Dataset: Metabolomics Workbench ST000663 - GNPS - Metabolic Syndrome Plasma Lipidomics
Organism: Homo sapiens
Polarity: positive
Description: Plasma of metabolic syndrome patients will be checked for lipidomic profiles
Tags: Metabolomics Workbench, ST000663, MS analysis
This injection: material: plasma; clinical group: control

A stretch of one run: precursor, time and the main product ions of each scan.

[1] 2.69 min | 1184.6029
tall, > 40 % | 531.273,1184.596
medium, 10–40 % | 548.300
short, ≤ 10 % | 119.085,307.117,397.202,411.181,637.306,654.331

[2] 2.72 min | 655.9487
tall, > 40 % | 582.247,638.309
medium, 10–40 % | 526.184
short, ≤ 10 % | 337.025,393.087,394.091,525.181,581.243,583.249,637.305,639.313

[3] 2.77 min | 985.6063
tall, > 40 % | 637.306,638.307,655.336
medium, 10–40 % | 654.330
short, ≤ 10 % | 331.252,349.202,581.244,582.236,582.257,659.280,968.489,985.600

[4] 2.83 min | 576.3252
tall, > 40 % | 531.274,576.332
medium, 10–40 % | 119.086,397.203,411.183,559.290
short, ≤ 10 % | 133.062,147.117,163.075,237.170,243.103,263.123,307.114,558.479,559.308

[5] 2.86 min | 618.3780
tall, > 40 % | 88.113,618.382
medium, 10–40 % | 337.235,531.264
short, ≤ 10 % | 88.079,119.090,245.220,263.131,281.055,338.236,339.248,340.233,340.250,397.200,558.344,616.520

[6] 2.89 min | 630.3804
tall, > 40 % | 531.270,630.381
medium, 10–40 % | 100.112,119.083,397.209
short, ≤ 10 % | 133.067,263.128,286.152,332.155,411.179,446.119,447.115,504.980,595.382,612.417,613.284,613.360,619.498

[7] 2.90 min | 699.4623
tall, > 40 % | 219.173,231.175,699.469
medium, 10–40 % | 608.367,639.314,639.447
short, ≤ 10 % | 163.114,415.198,496.247,532.291,534.300,552.311,608.337,608.388,637.396,637.447,657.332,682.492

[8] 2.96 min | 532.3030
tall, > 40 % | 119.086,237.164
medium, 10–40 % | 120.089,133.065,263.126,264.131,279.123,398.201
short, ≤ 10 % | 134.068,195.118,222.143,235.149,251.144,307.112,308.122,397.192,412.186,515.272

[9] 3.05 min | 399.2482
tall, > 40 % | 399.243
medium, 10–40 % | 98.980,199.072,256.972,338.966,339.003,356.988
short, ≤ 10 % | 381.282,382.207

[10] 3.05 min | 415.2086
tall, > 40 % | 119.085,303.087,354.897
medium, 10–40 % | 89.121,256.967,379.035

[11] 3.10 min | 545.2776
tall, > 40 % | 229.002,435.169
medium, 10–40 % | 165.033,183.041,379.112,545.273
short, ≤ 10 % | 98.983,204.899,397.195,501.091

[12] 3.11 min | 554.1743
tall, > 40 % | 355.070,371.104
medium, 10–40 % | 223.065,267.003,281.048,299.062,537.150
short, ≤ 10 % | 73.049,207.034,225.043,281.063,285.012,297.077,326.968,341.022,429.075,518.436,554.177

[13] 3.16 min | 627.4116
tall, > 40 % | 219.175
medium, 10–40 % | 610.406,627.412
short, ≤ 10 % | 355.091,433.374,434.374,434.406,567.382,610.466

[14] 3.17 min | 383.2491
tall, > 40 % | 323.225,341.236

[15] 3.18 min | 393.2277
tall, > 40 % | 149.023,352.302
medium, 10–40 % | 150.026,165.115

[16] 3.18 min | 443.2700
tall, > 40 % | 309.212,323.226,341.235
medium, 10–40 % | 327.217,383.242,401.266,443.269
short, ≤ 10 % | 323.256,327.234,341.260,359.263,383.266

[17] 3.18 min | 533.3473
tall, > 40 % | 533.343
medium, 10–40 % | 275.125,319.121
short, ≤ 10 % | 119.084,120.087,133.064,177.052,191.071,222.047,231.107,237.166,257.113,259.091,309.208,319.105,333.135,413.183,473.315

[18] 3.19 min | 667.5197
tall, > 40 % | 667.514
medium, 10–40 % | 309.208,323.225,341.233,607.495
short, ≤ 10 % | 327.220,359.247,383.246,401.265,625.495,625.512

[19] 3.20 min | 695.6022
tall, > 40 % | 351.308
medium, 10–40 % | 635.452,695.597

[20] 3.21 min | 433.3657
tall, > 40 % | 433.362
medium, 10–40 % | 282.144,371.178,373.233,415.354,415.371,416.205,416.273
short, ≤ 10 % | 59.065,119.084,120.096,267.163

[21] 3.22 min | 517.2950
tall, > 40 % | 119.086
medium, 10–40 % | 133.066,235.155,237.167,338.205,351.340,403.376,473.361,517.299
short, ≤ 10 % | 117.072,339.199,440.223

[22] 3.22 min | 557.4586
tall, > 40 % | 497.195,497.302,557.454
medium, 10–40 % | 372.107
short, ≤ 10 % | 357.053,358.076,358.092,372.093,521.437

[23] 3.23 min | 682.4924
tall, > 40 % | 682.496
medium, 10–40 % | 327.289,356.210,664.488
short, ≤ 10 % | 266.111,324.179,324.192,324.224,338.200,338.269,342.192,397.263,398.223,430.244,430.257,430.272,562.210,608.454

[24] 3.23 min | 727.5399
tall, > 40 % | 667.519
medium, 10–40 % | 309.209,443.269,607.499
short, ≤ 10 % | 323.225,327.220,341.237,383.250,625.506,685.538,727.539

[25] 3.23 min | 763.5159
tall, > 40 % | 763.518
medium, 10–40 % | 309.210,383.246,401.257,419.224,635.494,653.504,727.531
short, ≤ 10 % | 327.221,341.240,394.221,419.275,475.293,667.494,667.521,690.476,703.494

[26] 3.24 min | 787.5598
tall, > 40 % | 443.268,787.562
medium, 10–40 % | 309.209,667.520,727.541
short, ≤ 10 % | 327.219,383.247,401.259,461.276,635.497,653.505

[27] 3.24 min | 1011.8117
tall, > 40 % | 667.519,1011.812
medium, 10–40 % | 727.542
short, ≤ 10 % | 309.210,327.222,383.247,401.257,635.491,653.501,685.533,951.780

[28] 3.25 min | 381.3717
tall, > 40 % | 260.955,323.221,341.239
medium, 10–40 % | 79.057,135.119

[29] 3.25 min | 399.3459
tall, > 40 % | 173.097,199.070,299.155,339.196
medium, 10–40 % | 155.034,285.177,287.117
short, ≤ 10 % | 55.054,57.073,57.079,83.082

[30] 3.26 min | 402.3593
tall, > 40 % | 402.356
medium, 10–40 % | 174.148,324.221,342.254
short, ≤ 10 % | 98.096,227.118,269.255,289.063

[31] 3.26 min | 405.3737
tall, > 40 % | 405.378
short, ≤ 10 % | 81.074,95.085,109.103,278.213,321.274,323.223,345.215,370.248

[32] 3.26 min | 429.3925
tall, > 40 % | 394.370,429.389
medium, 10–40 % | 119.075,309.239

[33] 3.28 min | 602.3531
tall, > 40 % | 602.357
short, ≤ 10 % | 166.024,219.172,219.184,303.257,384.199,482.210,499.227,500.235

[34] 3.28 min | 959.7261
tall, > 40 % | 615.432,959.738
medium, 10–40 % | 615.461
short, ≤ 10 % | 597.423,615.263,615.508,633.466,899.451

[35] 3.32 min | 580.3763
tall, > 40 % | 219.175,562.498
medium, 10–40 % | 195.036,433.175,520.339,527.954,561.463,580.381
short, ≤ 10 % | 250.195,391.392,434.161,536.183,563.225

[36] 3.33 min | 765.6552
tall, > 40 % | 421.364
medium, 10–40 % | 367.280,421.228,705.469,765.652
short, ≤ 10 % | 219.177,309.207,383.246,464.221,481.228,580.540,598.280,614.270,667.501,705.509,723.474,747.527,748.392

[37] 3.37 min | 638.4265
tall, > 40 % | 638.427
medium, 10–40 % | 59.063,354.195,582.252,582.287
short, ≤ 10 % | 353.190,453.409,464.989,516.220,525.228,526.011,526.212,526.242,527.021,578.180,578.420,581.270,621.323

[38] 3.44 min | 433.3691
tall, > 40 % | 433.364
medium, 10–40 % | 119.086,415.377,416.223,416.252
short, ≤ 10 % | 136.082,147.115,151.076

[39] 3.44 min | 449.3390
tall, > 40 % | 59.063,449.338
medium, 10–40 % | 431.339
short, ≤ 10 % | 222.950

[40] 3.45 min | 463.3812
tall, > 40 % | 237.164,238.170,445.367,463.375
medium, 10–40 % | 132.090,207.108,341.027,446.271
short, ≤ 10 % | 135.079,136.077,149.046,208.116,209.112,235.146,342.019,403.349,417.368,445.393

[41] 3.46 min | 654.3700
tall, > 40 % | 637.340
medium, 10–40 % | 581.277,654.366
short, ≤ 10 % | 353.186,525.213

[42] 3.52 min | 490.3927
tall, > 40 % | 100.113,490.394
medium, 10–40 % | 237.162,371.254
short, ≤ 10 % | 57.071,83.087,88.120,135.082,149.025,325.908,350.173,369.984,391.294

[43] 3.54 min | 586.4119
tall, > 40 % | 569.379,586.413
medium, 10–40 % | 119.086,273.254
short, ≤ 10 % | 135.088,195.036,279.226,289.252,413.265,435.300,491.371,526.299,569.331

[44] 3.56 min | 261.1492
tall, > 40 % | 98.975,116.985
medium, 10–40 % | 99.982,139.997,158.997,159.016,159.031,159.968,160.041,177.006
short, ≤ 10 % | 158.022,159.998,244.158

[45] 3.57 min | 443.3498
tall, > 40 % | 130.930,323.223,339.008,341.240,357.011,383.247
medium, 10–40 % | 133.088,172.940,172.976,190.993,216.932,236.940,296.966,303.254,383.005
short, ≤ 10 % | 112.925,408.307,425.256

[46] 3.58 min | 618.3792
tall, > 40 % | 618.382
medium, 10–40 % | 88.114
short, ≤ 10 % | 119.086,318.276,347.254,481.216,496.221,506.184,512.196,531.265

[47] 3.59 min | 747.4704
tall, > 40 % | 506.192,562.257,618.324,674.386,747.479
medium, 10–40 % | 276.097,438.193,730.430,730.455
short, ≤ 10 % | 163.116,219.176,294.110,539.291,600.310,687.264,729.525,730.348,747.459

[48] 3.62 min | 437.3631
tall, > 40 % | 256.965,419.355
medium, 10–40 % | 149.022,214.953,274.979,292.983,335.112,389.230,392.289
short, ≤ 10 % | 59.062,81.073,113.130,150.026,153.059,221.226,274.959,396.293,401.359

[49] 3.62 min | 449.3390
tall, > 40 % | 59.063,449.334
medium, 10–40 % | 279.230
short, ≤ 10 % | 153.123,279.251

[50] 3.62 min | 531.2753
tall, > 40 % | 119.085,531.276
medium, 10–40 % | 133.065,397.201
short, ≤ 10 % | 199.109,235.144,243.098,243.105,263.132,397.183

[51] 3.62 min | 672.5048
tall, > 40 % | 637.461,672.506
medium, 10–40 % | 227.128,381.229,399.241,467.375,483.363,547.020
short, ≤ 10 % | 153.094,155.109,171.099,370.191,399.222,483.387,611.084,612.399,637.495,654.335

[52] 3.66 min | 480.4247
tall, > 40 % | 88.113,463.405,480.423
medium, 10–40 % | 89.116,127.077,209.024,223.067,281.049,299.070,390.981,417.404,445.281,463.129
short, ≤ 10 % | 177.088,179.072,225.041,297.079,417.362

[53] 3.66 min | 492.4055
tall, > 40 % | 102.128,475.300
medium, 10–40 % | 307.108,363.172,419.229,492.402
short, ≤ 10 % | 60.085,100.119,251.047,325.217,419.252

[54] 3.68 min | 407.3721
tall, > 40 % | 407.372
medium, 10–40 % | 366.329,389.363
short, ≤ 10 % | 133.125,151.131,224.064

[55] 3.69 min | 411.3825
tall, > 40 % | 149.024,150.029,151.032,394.312
medium, 10–40 % | 113.135,351.262,369.269,393.375,394.232,394.245,394.292,411.380
short, ≤ 10 % | 57.072,71.089,161.130,167.032

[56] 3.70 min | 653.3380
tall, > 40 % | 541.160,597.221
medium, 10–40 % | 329.096,369.183,447.170,485.094,636.333
short, ≤ 10 % | 147.117,353.007,409.060,409.075,580.259,651.222

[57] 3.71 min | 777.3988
tall, > 40 % | 704.313,760.376
medium, 10–40 % | 648.249,777.405
short, ≤ 10 % | 163.111,219.176,271.208,419.406,430.083,486.137,542.204,592.179

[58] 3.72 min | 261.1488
tall, > 40 % | 98.975
medium, 10–40 % | 99.980,140.003,141.005,158.997,159.996
short, ≤ 10 % | 56.965,71.952

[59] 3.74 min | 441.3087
tall, > 40 % | 321.213,441.306
medium, 10–40 % | 172.941,175.051

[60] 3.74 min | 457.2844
tall, > 40 % | 323.226,341.235,457.281
medium, 10–40 % | 397.254
short, ≤ 10 % | 56.968,155.028,173.051,285.169,337.245,359.254,397.295
